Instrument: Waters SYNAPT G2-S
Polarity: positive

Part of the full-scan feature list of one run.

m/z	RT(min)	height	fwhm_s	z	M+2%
436.944	5.33	2.3e2	9	-	-
278.953	5.35	4.8e2	8	-	-
836.245	5.35	2.3e2	15	-	-
705.116	5.35	2.1e2	17	-	-
422.469	5.35	2.0e2	16	-	-
149.020	5.35	1.7e2	12	-	-
120.966	5.36	2.3e2	11	-	-
242.281	5.38	2.1e2	27	-	-
188.176	5.38	1.7e2	16	-	-
528.511	5.41	2.4e2	22	-	-
326.380	5.43	3.0e2	10	-	-
335.340	5.43	2.3e2	18	-	-
542.563	5.46	1.9e2	7	-	-
460.478	5.48	2.4e2	26	-	-
530.527	5.48	2.3e2	8	-	-
413.263	5.48	1.7e2	14	-	-
612.185	5.50	2.4e2	14	-	-
375.212	5.50	1.8e2	9	-	-
615.392	5.50	1.6e2	8	-	-
799.232	5.51	3.9e2	9	-	-
488.507	5.51	2.3e2	23	-	-
422.472	5.51	1.7e2	10	-	-
126.054	5.51	1.7e2	16	-	-
209.170	5.51	1.6e2	15	-	-
230.139	5.53	2.7e2	8	-	-
637.301	5.53	1.8e2	15	-	-
423.195	5.55	3.9e2	17	-	-
226.179	5.55	2.6e2	6	-	-
472.449	5.55	2.0e2	23	-	-
261.130	5.55	2.0e2	19	-	-
144.102	5.55	1.8e2	12	-	-
170.081	5.55	1.7e2	12	-	-
139.123	5.55	1.5e2	10	-	-
194.152	5.56	3.3e2	16	-	-
779.132	5.56	2.4e2	10	-	-
348.322	5.56	2.3e2	7	-	-
125.107	5.56	2.2e2	7	-	-
129.102	5.56	1.9e2	9	-	-
408.359	5.56	1.8e2	9	-	-
439.165	5.58	3.2e2	7	-	-
